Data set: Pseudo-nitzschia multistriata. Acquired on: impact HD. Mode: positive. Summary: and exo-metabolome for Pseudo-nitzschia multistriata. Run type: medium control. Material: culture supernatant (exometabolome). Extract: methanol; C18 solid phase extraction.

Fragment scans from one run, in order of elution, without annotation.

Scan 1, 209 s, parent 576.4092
233.1714 (999), 277.2009 (916), 133.0558 (751), 121.0332 (414), 89.0233 (405), 165.0650 (404), 177.0882 (286), 147.0521 (239), 278.2043 (186), 447.2534 (178), 234.1746 (166), 209.0958 (159), 559.3836 (147), 321.2312 (107), 576.4063 (97), 149.0678 (96), 259.1896 (67), 87.0070 (63), 134.0590 (58), 560.3842 (54), 191.0834 (54), 221.1181 (53), 163.0858 (50), 211.1118 (47), 448.2589 (47), 167.0813 (42), 148.0568 (39), 122.0353 (38)

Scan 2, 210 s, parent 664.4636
277.2011 (999), 233.1725 (870), 133.0569 (735), 361.2243 (328), 89.0224 (293), 165.0657 (244), 177.0892 (242), 121.0334 (209), 278.2033 (204), 147.0509 (177), 664.4650 (166), 647.4426 (160), 234.1756 (127), 149.0689 (107), 375.2034 (104), 131.0408 (103), 227.1070 (89), 313.2236 (84), 209.0946 (84), 87.0070 (76), 321.2302 (75), 362.2243 (68), 184.0507 (63), 247.1884 (56), 241.0887 (55), 191.0822 (50), 259.1852 (49), 163.0838 (48)

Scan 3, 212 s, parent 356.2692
174.9907 (999), 231.0590 (313), 121.0323 (272), 103.0413 (170), 227.1110 (167), 165.0643 (118), 133.0687 (109), 121.0703 (107), 135.0865 (88), 107.0531 (80), 93.0346 (80), 193.0014 (70), 279.2178 (69), 95.0469 (65), 109.0684 (63), 91.0174 (60), 149.0650 (60), 122.0382 (55), 147.0875 (53), 123.0884 (52), 105.0033 (49), 123.0477 (48), 156.9802 (45), 133.0322 (43), 147.0520 (42), 354.3909 (42), 229.0432 (41), 175.9951 (41)

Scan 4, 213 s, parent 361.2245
361.2268 (999), 359.2313 (751), 128.9875 (600), 185.0581 (135), 117.0365 (91), 138.9730 (67), 156.9866 (67), 95.0497 (66), 109.0675 (48), 135.0881 (43), 145.0733 (36), 198.1067 (34), 81.0327 (33), 129.9926 (32), 143.0564 (32), 97.0667 (29), 177.1397 (27), 137.1026 (27), 79.0149 (26), 133.0703 (25), 207.0937 (25), 131.0562 (25), 149.1058 (24), 161.1058 (24), 217.0174 (24), 68.9569 (23), 144.0629 (23), 314.1364 (22)

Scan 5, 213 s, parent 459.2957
179.0938 (999), 152.0794 (935), 226.1391 (885), 157.0752 (761), 227.1429 (325), 133.0347 (310), 180.0968 (216), 199.1270 (180), 165.0894 (178), 158.0803 (151), 457.2690 (140), 457.3082 (137), 150.0649 (134), 200.1273 (105), 143.0570 (103), 153.0841 (86), 109.0682 (81), 311.1995 (78), 91.0178 (68), 119.0532 (65), 209.1150 (61), 356.2334 (58), 131.0558 (55), 171.0933 (53), 249.1487 (49), 105.0357 (48), 163.0475 (48), 159.0880 (44)

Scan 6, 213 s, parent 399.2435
283.1310 (999), 227.0625 (555), 397.2461 (526), 119.0536 (382), 123.0846 (292), 193.0661 (203), 109.0673 (175), 161.1058 (173), 107.0517 (171), 133.0326 (157), 362.2592 (152), 121.0334 (149), 133.0662 (148), 219.1566 (145), 111.0456 (144), 135.0487 (144), 163.0908 (136), 263.1099 (131), 165.0672 (127), 171.0878 (126), 228.0682 (126), 352.3511 (119), 123.0483 (116), 268.1805 (115), 121.0697 (111), 151.0247 (110), 145.0729 (109), 103.0418 (106)

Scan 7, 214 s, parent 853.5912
851.5745 (999), 853.5900 (607), 291.2162 (121), 133.0578 (85), 159.0759 (83), 221.1203 (53), 87.0068 (44), 177.0880 (43), 89.0239 (41), 247.1878 (38), 361.2275 (33), 273.2019 (31), 384.1991 (28), 470.3307 (28), 383.1843 (28), 850.4789 (28), 443.2779 (25), 147.0502 (22), 390.2663 (22), 399.2631 (22), 131.0390 (21), 259.1399 (21), 379.2798 (20)

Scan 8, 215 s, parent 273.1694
255.1566 (999), 240.1321 (471), 225.1071 (457), 226.1158 (287), 157.0743 (235), 211.0898 (231), 256.1628 (221), 212.1361 (209), 273.1705 (154), 197.1110 (134), 198.1151 (118), 227.1623 (114), 129.0389 (108), 185.0711 (68), 183.0932 (64), 241.1373 (55), 175.0861 (53), 203.0818 (50), 227.1173 (48), 133.0703 (46), 212.0919 (40), 244.2487 (38), 199.1211 (38), 142.0463 (37), 143.0583 (36), 213.1389 (35), 171.0919 (34), 169.0752 (32)

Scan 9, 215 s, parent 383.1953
383.1931 (999), 380.2165 (519), 145.0726 (483), 107.0530 (428), 119.0523 (425), 95.0470 (411), 277.1630 (402), 137.0684 (379), 133.0336 (369), 133.0727 (356), 163.1232 (326), 193.0983 (323), 121.0683 (313), 195.0966 (310), 381.1425 (300), 123.0847 (287), 276.1613 (287), 123.0525 (284), 174.9913 (264), 229.0835 (251), 267.1046 (251), 137.1011 (242), 325.2343 (242), 381.2166 (242), 118.0434 (235), 381.3212 (235), 151.0820 (232), 283.1356 (232)

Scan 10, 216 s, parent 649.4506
649.4500 (999), 579.2270 (250), 597.2397 (209), 541.1769 (208), 327.2390 (170), 346.2021 (106), 647.4275 (105), 523.1641 (102), 165.0674 (90), 198.1085 (89), 635.2982 (85), 337.0097 (77), 393.0708 (52), 147.0520 (49), 525.1801 (49), 647.3849 (48), 551.2484 (48), 147.0878 (44), 596.2302 (44), 361.2210 (44), 321.2258 (40), 347.2176 (39), 646.4366 (38), 580.2209 (37), 273.1730 (34), 95.0481 (33), 341.2518 (33), 263.1459 (31)

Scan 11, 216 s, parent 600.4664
597.3880 (999), 598.3884 (390), 299.2438 (344), 133.0567 (252), 283.2483 (224), 247.2253 (191), 89.0219 (128), 327.2376 (122), 265.2368 (111), 415.2465 (107), 199.1474 (81), 153.0980 (78), 143.0794 (66), 185.1301 (65), 281.2322 (62), 157.0938 (61), 372.2214 (59), 596.3775 (57), 171.1087 (56), 284.2493 (53), 139.0844 (53), 149.1040 (51), 167.1150 (49), 135.0869 (48), 111.0482 (47), 177.1398 (45), 163.1215 (44), 123.0499 (43)

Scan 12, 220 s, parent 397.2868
121.0326 (999), 247.1867 (381), 165.0648 (379), 397.2829 (305), 109.0685 (239), 89.0217 (205), 149.1040 (205), 91.0210 (169), 121.0690 (165), 161.1050 (156), 125.0645 (145), 123.0855 (140), 321.2743 (134), 123.0492 (131), 119.0179 (130), 71.0446 (118), 97.0684 (118), 193.0982 (117), 120.0529 (116), 145.0769 (114), 122.0361 (112), 149.0697 (111), 117.0365 (110), 147.0515 (104), 395.2085 (104), 179.0829 (103), 283.1573 (103), 116.0362 (99)
